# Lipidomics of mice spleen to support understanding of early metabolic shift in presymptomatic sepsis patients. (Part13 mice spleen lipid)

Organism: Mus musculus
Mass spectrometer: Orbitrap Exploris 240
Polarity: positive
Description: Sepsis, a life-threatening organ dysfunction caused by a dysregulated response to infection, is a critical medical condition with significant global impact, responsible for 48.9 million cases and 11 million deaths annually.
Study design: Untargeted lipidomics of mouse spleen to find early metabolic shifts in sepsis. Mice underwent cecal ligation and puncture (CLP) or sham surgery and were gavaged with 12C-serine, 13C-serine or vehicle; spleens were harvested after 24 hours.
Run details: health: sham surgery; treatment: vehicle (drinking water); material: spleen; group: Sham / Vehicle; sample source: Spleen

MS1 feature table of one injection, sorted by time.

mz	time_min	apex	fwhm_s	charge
387.263	9.17	5.3e5	13	-
803.550	9.17	4.3e5	10	-
242.120	9.17	2.6e5	5	-
1112.338	9.18	1.2e6	7	-
822.625	9.18	9.2e5	6	-
762.542	9.18	6.8e5	10	-
1121.833	9.18	6.2e5	6	-
839.625	9.18	3.7e5	20	-
528.410	9.18	3.1e5	8	-
774.526	9.20	1.4e6	12	1
893.540	9.20	6.6e5	14	-
814.512	9.20	4.3e5	14	-
702.213	9.20	3.2e5	47	-
474.403	9.20	2.8e5	7	-
547.492	9.21	5.0e5	6	-
490.425	9.22	1.4e6	7	-
838.625	9.22	1.2e6	12	-
862.554	9.22	3.4e5	11	-
451.741	9.22	2.5e5	5	-
792.588	9.23	1.1e6	9	-
473.399	9.23	7.6e5	9	-
546.488	9.23	7.3e5	7	-
518.458	9.24	8.4e5	5	1
1494.149	9.24	3.6e5	16	-
532.473	9.24	3.0e5	7	-
882.605	9.24	2.8e5	7	-
594.242	9.25	1.0e6	9	1
491.429	9.25	5.1e5	8	-
894.184	9.26	4.9e5	7	-
858.601	9.27	4.9e5	9	1
895.187	9.27	4.6e5	7	-
1495.151	9.27	3.7e5	12	-
897.185	9.27	2.6e5	7	-
759.071	9.27	2.4e5	13	-
767.051	9.28	2.3e5	9	-
770.062	9.29	3.7e5	14	-
563.467	9.29	2.3e5	9	-
1215.746	9.30	7.1e5	9	1
636.555	9.30	2.2e5	6	-
1199.772	9.32	3.9e5	6	1
821.206	9.32	2.4e5	7	1
1194.818	9.34	1.3e6	9	1
777.232	9.34	2.6e5	11	-
1222.850	9.35	4.0e5	8	1
920.562	9.36	2.7e5	19	-
282.905	9.36	2.5e5	9	-
1146.842	9.37	2.5e5	5	-
761.239	9.38	6.4e5	11	1
760.416	9.38	2.9e5	6	-
832.579	9.38	2.3e5	12	-
1172.842	9.38	2.2e5	6	-
776.560	9.39	2.0e6	23	1
760.239	9.39	8.2e5	11	-
944.539	9.39	6.0e5	11	1
814.555	9.39	3.1e5	10	-
484.385	9.39	2.5e5	19	-
1460.106	9.39	2.2e5	6	1
760.676	9.40	2.7e6	13	1
760.703	9.40	1.0e6	12	-
836.219	9.40	8.1e5	9	-
819.635	9.40	4.9e5	13	-
1186.855	9.40	4.0e5	8	-
917.551	9.40	3.8e5	13	-
801.546	9.40	2.8e5	11	-
722.508	9.40	2.1e5	9	-
780.558	9.41	4.4e5	20	-
1159.848	9.41	3.7e5	8	-
765.598	9.41	2.8e5	8	-
932.519	9.41	2.7e5	5	-
701.531	9.43	1.7e6	11	1
706.574	9.43	1.5e6	11	1
909.528	9.43	2.4e5	6	-
748.531	9.43	2.4e5	13	-
727.547	9.44	1.4e6	11	1
834.219	9.44	1.1e6	9	1
851.557	9.44	6.3e5	12	-
916.549	9.44	6.2e5	12	-
1185.856	9.44	6.2e5	9	2
912.528	9.44	5.8e5	14	-
1151.861	9.44	5.5e5	9	1
837.216	9.44	4.0e5	10	1
834.505	9.44	3.4e5	21	-
817.070	9.44	2.7e5	7	-
848.515	9.44	2.6e5	14	-
860.514	9.44	2.6e5	9	1
847.544	9.44	2.5e5	13	-
732.549	9.44	2.4e5	8	-
1193.844	9.44	2.4e5	5	-
844.537	9.45	1.2e6	14	1
833.672	9.45	7.2e5	12	-
867.543	9.45	5.3e5	12	1
919.559	9.45	4.7e5	14	-
987.546	9.45	3.8e5	13	1
440.359	9.45	2.5e5	27	-
896.497	9.45	2.4e5	9	-
977.514	9.45	2.4e5	14	-
464.748	9.45	2.3e5	12	-
779.559	9.46	1.0e6	10	2
771.573	9.46	7.5e5	9	2
399.770	9.46	7.3e5	13	2
